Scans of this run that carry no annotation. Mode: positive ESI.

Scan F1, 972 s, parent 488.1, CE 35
n  m/z  norm. int.
1  267.0  2.1
2  299.0  13.0
3  300.1  4.7
4  315.0  6.3
5  316.0  2.7
6  325.0  7.9
7  326.0  6.8
8  391.0  21.0
9  406.8  2.5
10  408.0  5.2
11  443.8  3.1
12  444.9  2.2
13  469.1  3.6
14  470.5  100.0

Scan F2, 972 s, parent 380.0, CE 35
n  m/z  norm. int.
1  311.9  100.0

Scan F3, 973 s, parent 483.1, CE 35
n  m/z  norm. int.
1  283.2  8.1
2  284.3  11.6
3  285.1  8.6
4  293.0  5.9
5  302.1  6.1
6  303.1  15.3
7  319.2  9.0
8  333.3  6.2
9  359.2  7.4
10  368.6  9.6
11  427.1  12.3
12  439.1  11.0
13  441.9  7.4
14  444.7  10.3
15  446.9  8.8
16  461.1  13.9
17  464.3  18.4
18  465.5  100.0
19  467.3  7.1
20  468.2  6.0
21  473.8  8.6
22  474.6  8.2

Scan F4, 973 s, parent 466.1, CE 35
n  m/z  norm. int.
1  207.1  20.0
2  234.2  5.1
3  236.3  5.0
4  242.3  4.3
5  286.1  6.5
6  303.2  6.2
7  303.9  13.1
8  331.1  11.8
9  342.1  4.3
10  345.3  4.8
11  368.1  17.8
12  368.9  100.0
13  407.3  4.5
14  420.4  4.4
15  422.3  4.9
16  430.2  6.1
17  434.1  4.3
18  446.6  4.3
19  447.7  24.7
20  448.4  19.6
21  449.0  13.2
22  450.5  6.6

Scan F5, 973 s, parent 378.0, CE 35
n  m/z  norm. int.
1  309.9  100.0

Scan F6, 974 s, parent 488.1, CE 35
n  m/z  norm. int.
1  267.1  3.2
2  298.4  2.0
3  299.0  16.8
4  300.0  5.9
5  314.9  9.9
6  315.9  3.7
7  324.9  8.9
8  326.0  10.5
9  332.9  2.4
10  343.3  2.1
11  391.1  23.6
12  406.8  2.7
13  408.1  2.6
14  444.9  2.4
15  469.5  8.6
16  470.5  100.0

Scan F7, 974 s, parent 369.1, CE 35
n  m/z  norm. int.
1  130.2  5.1
2  189.2  2.9
3  207.0  100.0
4  249.2  4.9
5  351.1  3.4

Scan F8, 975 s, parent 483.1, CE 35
n  m/z  norm. int.
1  261.2  6.0
2  283.2  13.3
3  301.7  8.5
4  303.1  27.0
5  320.1  6.7
6  324.2  6.7
7  332.2  5.2
8  352.0  20.7
9  369.3  20.3
10  395.2  5.5
11  396.7  8.5
12  417.5  6.0
13  420.3  10.4
14  436.8  8.5
15  439.2  18.8
16  441.9  9.1
17  448.3  11.7
18  451.1  5.6
19  463.9  28.0
20  465.2  100.0
21  466.1  13.7
22  474.3  16.0

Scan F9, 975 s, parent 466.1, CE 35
n  m/z  norm. int.
1  147.2  10.8
2  178.2  7.8
3  206.0  6.8
4  207.1  13.5
5  234.4  8.8
6  260.1  4.8
7  261.3  14.9
8  291.2  5.0
9  301.1  6.8
10  319.2  5.0
11  331.3  5.8
12  337.1  5.9
13  345.4  10.1
14  368.1  14.9
15  368.9  100.0
16  394.7  7.0
17  422.1  7.8
18  430.3  8.3
19  434.8  5.4
20  447.6  7.6
21  448.8  38.6
22  457.5  15.0

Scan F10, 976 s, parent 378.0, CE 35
n  m/z  norm. int.
1  309.9  100.0

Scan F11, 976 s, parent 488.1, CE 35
n  m/z  norm. int.
1  267.1  7.3
2  281.0  8.4
3  298.9  65.1
4  299.9  10.7
5  315.0  33.5
6  316.0  10.7
7  316.9  5.6
8  324.9  42.7
9  326.0  16.1
10  332.8  6.7
11  342.6  8.4
12  343.8  4.8
13  346.9  7.6
14  357.9  5.2
15  391.0  26.0
16  406.9  13.6
17  407.9  10.1
18  443.8  14.3
19  445.0  7.1
20  469.0  6.7
21  469.9  20.0
22  470.6  100.0

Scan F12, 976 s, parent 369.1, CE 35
n  m/z  norm. int.
1  130.3  4.2
2  174.2  2.5
3  207.1  100.0
4  249.1  3.7
5  351.0  2.5

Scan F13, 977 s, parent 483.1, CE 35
n  m/z  norm. int.
1  281.5  9.0
2  302.0  9.6
3  303.0  38.7
4  320.2  11.5
5  321.2  48.9
6  335.0  8.9
7  346.8  9.4
8  352.2  17.0
9  369.1  15.5
10  375.0  11.8
11  379.5  12.7
12  425.8  17.2
13  432.0  16.0
14  438.3  11.8
15  439.1  19.6
16  440.2  10.1
17  442.1  18.2
18  450.6  15.7
19  465.1  100.0
20  465.7  27.0
21  466.5  9.1
22  474.2  35.2

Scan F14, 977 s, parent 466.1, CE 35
n  m/z  norm. int.
1  147.3  44.7
2  177.1  16.9
3  178.3  16.7
4  205.1  23.9
5  206.2  26.7
6  242.3  23.8
7  243.4  29.1
8  260.3  79.7
9  261.3  84.5
10  262.1  12.1
11  273.0  25.0
12  274.0  44.6
13  303.2  12.6
14  318.2  16.5
15  319.2  20.9
16  368.9  77.6
17  408.7  12.4
18  430.1  100.0
19  431.3  16.2
20  447.3  28.1
21  448.2  19.1
22  448.9  21.2

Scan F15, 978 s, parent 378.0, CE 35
n  m/z  norm. int.
1  309.9  100.0

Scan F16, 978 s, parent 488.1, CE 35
n  m/z  norm. int.
1  267.0  2.7
2  281.0  3.3
3  299.0  26.5
4  300.0  8.3
5  315.0  13.6
6  315.9  4.6
7  324.9  16.7
8  326.0  9.0
9  330.9  2.6
10  332.5  4.2
11  342.8  2.7
12  343.5  2.1
13  347.9  2.5
14  358.1  2.6
15  359.1  3.9
16  391.1  23.7
17  406.9  4.1
18  407.9  8.0
19  443.7  3.6
20  444.8  6.1
21  469.8  24.0
22  470.6  100.0

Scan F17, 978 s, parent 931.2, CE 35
n  m/z  norm. int.
1  422.3  5.5
2  425.4  7.1
3  483.1  20.2
4  492.1  7.5
5  513.2  7.8
6  532.2  7.2
7  540.1  4.9
8  581.1  11.1
9  612.4  7.8
10  705.8  13.3
11  706.8  15.0
12  751.6  9.6
13  764.3  37.9
14  769.3  6.2
15  781.5  20.0
16  833.3  100.0
17  845.8  6.1
18  851.4  10.3
19  858.3  10.9
20  866.5  8.9
21  913.4  12.4
22  917.2  15.2

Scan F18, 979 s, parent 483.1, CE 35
n  m/z  norm. int.
1  181.0  27.5
2  251.3  22.9
3  282.5  26.9
4  283.2  16.6
5  303.1  33.3
6  321.2  58.5
7  332.2  13.5
8  352.1  15.1
9  361.9  18.8
10  383.8  18.7
11  406.8  19.9
12  409.2  15.7
13  414.8  16.5
14  421.2  20.5
15  422.0  14.7
16  461.5  31.3
17  464.0  25.8
18  465.0  100.0
19  465.6  97.9
20  466.3  68.8
21  468.7  42.4
22  474.3  34.3

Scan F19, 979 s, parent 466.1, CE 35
n  m/z  norm. int.
1  147.3  74.5
2  148.2  29.2
3  177.2  44.0
4  178.2  25.1
5  205.0  62.9
6  206.0  38.0
7  207.2  19.1
8  242.3  27.9
9  243.3  34.6
10  260.1  74.0
11  261.2  100.0
12  273.1  31.9
13  274.1  47.3
14  319.2  45.9
15  368.9  99.3
16  408.5  41.0
17  429.3  19.8
18  430.3  85.1
19  431.4  35.4
20  447.2  29.9
21  448.0  25.0
22  448.7  43.6

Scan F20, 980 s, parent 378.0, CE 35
n  m/z  norm. int.
1  309.9  100.0

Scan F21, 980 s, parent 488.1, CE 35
n  m/z  norm. int.
1  233.0  5.7
2  267.0  8.6
3  281.1  6.2
4  299.0  65.9
5  300.1  13.1
6  314.9  32.5
7  316.1  14.3
8  325.0  41.9
9  326.0  21.9
10  331.3  5.8
11  332.5  5.7
12  347.0  6.7
13  348.0  5.5
14  358.0  7.8
15  359.2  9.3
16  391.0  21.7
17  406.9  16.8
18  408.0  14.9
19  443.9  8.3
20  445.0  8.0
21  469.7  12.6
22  470.5  100.0

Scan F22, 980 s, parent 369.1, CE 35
n  m/z  norm. int.
1  130.3  4.2
2  174.1  2.6
3  207.1  100.0
4  249.1  3.2
5  351.1  2.1

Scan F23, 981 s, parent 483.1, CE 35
n  m/z  norm. int.
1  283.2  10.9
2  285.1  9.9
3  303.2  9.6
4  321.0  36.6
5  347.0  7.5
6  354.1  10.1
7  367.1  10.8
8  375.2  10.2
9  380.0  8.1
10  411.4  9.5
11  413.1  10.7
12  432.7  9.3
13  434.6  12.9
14  439.2  24.7
15  440.1  13.6
16  442.1  12.4
17  446.9  13.2
18  459.0  15.0
19  464.7  38.9
20  465.4  100.0
21  466.3  10.7
22  474.4  37.8

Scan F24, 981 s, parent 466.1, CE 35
n  m/z  norm. int.
1  147.2  45.3
2  148.3  19.7
3  177.2  21.4
4  178.2  18.2
5  205.1  49.3
6  206.1  37.1
7  234.1  17.0
8  242.2  16.6
9  243.2  27.2
10  260.2  61.2
11  261.2  76.3
12  274.1  39.6
13  319.1  15.2
14  358.6  12.6
15  368.6  100.0
16  369.2  63.5
17  429.3  19.8
18  430.2  53.4
19  431.0  18.3
20  447.0  20.7
21  448.3  35.8
22  449.2  16.1

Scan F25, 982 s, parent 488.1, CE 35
n  m/z  norm. int.
1  201.0  2.2
2  233.1  3.3
3  267.1  3.6
4  298.9  19.1
5  300.0  10.0
6  315.0  11.5
7  315.9  8.7
8  317.0  3.8
9  324.9  11.3
10  326.0  13.2
11  330.9  3.1
12  333.0  2.5
13  343.1  2.9
14  347.8  2.8
15  359.2  4.6
16  391.1  24.4
17  407.1  4.2
18  408.0  7.5
19  445.0  3.1
20  469.8  29.5
21  470.6  100.0
22  476.8  2.5

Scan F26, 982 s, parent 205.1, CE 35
n  m/z  norm. int.
1  188.1  100.0

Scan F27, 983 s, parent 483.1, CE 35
n  m/z  norm. int.
1  197.2  16.3
2  202.7  11.3
3  205.3  11.3
4  248.9  10.7
5  303.2  24.3
6  321.1  37.9
7  335.0  16.7
8  345.0  12.1
9  355.1  12.2
10  363.1  13.0
11  364.3  10.7
12  383.7  11.5
13  405.0  11.8
14  421.2  10.3
15  434.5  17.0
16  439.3  26.0
17  441.8  38.9
18  452.1  35.4
19  459.2  12.9
20  464.4  42.4
21  465.4  100.0
22  474.3  13.6

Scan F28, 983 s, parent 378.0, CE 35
n  m/z  norm. int.
1  309.9  100.0

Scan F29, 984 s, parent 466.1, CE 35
n  m/z  norm. int.
1  147.3  32.9
2  148.2  26.8
3  178.4  20.8
4  204.8  27.4
5  206.1  25.0
6  243.5  22.1
7  260.1  69.6
8  261.3  71.1
9  274.1  20.0
10  286.4  19.5
11  331.2  33.4
12  349.1  20.6
13  368.7  100.0
14  408.2  23.7
15  417.0  45.7
16  421.2  37.3
17  430.3  60.1
18  431.3  23.8
19  447.1  68.9
20  448.1  94.4
21  449.1  67.7
22  457.1  50.1

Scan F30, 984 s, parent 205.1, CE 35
n  m/z  norm. int.
1  188.1  100.0

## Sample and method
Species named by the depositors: Arabidopsis thaliana
MS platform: LTQ-FT (Thermo Fisher Scientific)
Run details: isolate: KDRI2022_SE20_AT0001; tissue: leaf; organism: Arabidopsis thaliana
Data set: Arabidopsis thaliana leaf metabolite analysis for a software test
